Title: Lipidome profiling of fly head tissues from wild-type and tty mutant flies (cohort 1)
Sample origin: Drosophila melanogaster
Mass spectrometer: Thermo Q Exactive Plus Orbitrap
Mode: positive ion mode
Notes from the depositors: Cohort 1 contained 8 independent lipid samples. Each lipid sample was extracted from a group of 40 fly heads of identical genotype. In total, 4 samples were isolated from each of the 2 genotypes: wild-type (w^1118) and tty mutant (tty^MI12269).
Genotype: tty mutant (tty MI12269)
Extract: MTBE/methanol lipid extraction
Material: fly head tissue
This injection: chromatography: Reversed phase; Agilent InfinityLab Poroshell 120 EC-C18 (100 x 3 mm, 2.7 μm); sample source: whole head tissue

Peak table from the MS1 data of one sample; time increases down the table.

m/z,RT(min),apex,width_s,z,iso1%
309.257,16.61,7.8e4,5,-,-
564.989,16.62,7.6e4,6,-,-
579.525,16.63,1.5e5,11,-,-
825.695,16.63,1.3e5,11,-,-
313.274,16.63,9.5e4,9,-,-
551.504,16.64,4.4e5,11,-,-
659.576,16.64,1.8e5,11,1,53
923.874,16.65,5.1e5,12,-,-
760.586,16.65,1.1e5,19,-,-
937.889,16.66,7.4e5,12,-,-
578.523,16.67,6.6e5,12,-,-
473.439,16.67,1.9e5,7,-,-
445.278,16.67,1.7e5,7,-,-
464.349,16.67,1.5e5,21,-,-
535.883,16.67,1.1e5,22,-,-
964.908,16.68,1.8e5,9,-,-
906.811,16.68,1.7e5,10,-,-
859.774,16.68,1.4e5,4,-,-
523.472,16.68,8.6e4,23,-,-
858.789,16.69,3.2e5,11,-,-
604.538,16.69,1.4e5,11,-,-
717.525,16.69,9.6e4,3,-,-
516.427,16.69,7.6e4,11,-,-
444.274,16.70,3.7e5,54,-,-
951.905,16.70,1.3e5,4,-,-
875.977,16.70,9.5e4,10,-,-
561.916,16.70,9.0e4,8,-,-
382.316,16.70,7.7e4,10,-,-
882.759,16.70,6.5e5,16,-,-
972.895,16.70,5.9e5,11,-,-
521.439,16.70,1.4e5,10,-,-
654.609,16.70,1.3e5,13,-,-
595.942,16.70,8.3e4,12,-,-
963.904,16.71,6.3e5,11,-,-
859.793,16.71,2.0e5,13,-,-
840.792,16.72,3.3e5,12,1,33
603.535,16.72,3.3e5,10,-,-
611.184,16.72,6.6e4,12,-,-
986.910,16.74,5.2e5,10,1,80
384.370,16.74,8.4e4,4,-,-
380.279,16.74,6.9e4,3,-,-
565.519,16.74,6.6e4,13,-,-
758.569,16.75,2.0e5,34,1,45
635.576,16.76,7.5e5,12,1,56
950.902,16.76,4.8e5,12,1,30
915.820,16.76,2.8e5,13,-,-
907.816,16.76,1.5e5,8,-,-
648.580,16.76,1.5e5,19,-,-
398.386,16.76,1.4e5,11,-,-
507.424,16.76,9.6e4,20,-,-
555.890,16.76,9.6e4,7,-,-
973.898,16.77,3.5e5,12,-,-
868.815,16.77,2.9e5,9,-,-
591.535,16.77,1.4e5,10,-,-
871.760,16.77,1.2e5,19,-,-
737.648,16.77,1.2e5,27,-,-
908.775,16.78,1.0e5,7,-,-
635.653,16.78,7.8e4,5,-,-
869.756,16.80,3.6e5,11,-,-
306.264,16.80,8.6e4,11,-,-
383.358,16.81,2.9e5,13,-,-
365.320,16.81,2.0e5,13,-,-
634.650,16.81,1.6e5,10,-,-
907.773,16.81,1.3e5,6,-,-
791.748,16.81,9.0e4,7,-,-
685.203,16.81,8.5e4,29,-,-
663.454,16.81,6.5e4,5,-,-
914.817,16.82,3.8e5,13,-,-
472.436,16.82,3.6e5,58,-,-
533.885,16.82,3.2e5,324,-,-
792.781,16.82,1.9e5,16,1,59
689.559,16.82,1.1e5,15,-,-
899.789,16.82,1.1e5,13,-,-
893.871,16.82,1.1e5,14,-,-
750.661,16.82,8.3e4,8,-,-
409.383,16.82,7.9e4,9,-,-
326.254,16.82,7.2e4,13,-,-
430.259,16.83,4.8e5,155,-,-
775.754,16.83,3.9e5,10,1,57
563.540,16.83,2.9e5,11,1,50
826.697,16.83,1.4e5,15,-,-
762.661,16.83,1.2e5,11,-,-
862.859,16.83,9.6e4,7,-,-
366.323,16.83,9.0e4,6,-,-
797.663,16.83,8.6e4,18,-,-
397.383,16.83,4.1e5,13,-,-
718.538,16.83,2.7e5,95,-,-
537.524,16.83,2.1e5,11,-,-
486.355,16.83,1.5e5,5,-,-
895.772,16.83,1.1e5,8,1,76
759.222,16.83,9.2e4,19,-,-
842.725,16.83,8.6e4,12,-,-
660.666,16.83,8.4e4,5,-,-
784.730,16.83,7.8e4,19,-,-
812.656,16.83,7.4e4,10,-,-
772.650,16.83,6.5e4,8,-,-
504.931,16.83,6.5e4,5,-,-
928.832,16.84,4.8e5,14,1,71
830.802,16.84,1.2e5,13,-,-
416.243,16.84,8.1e4,10,-,-
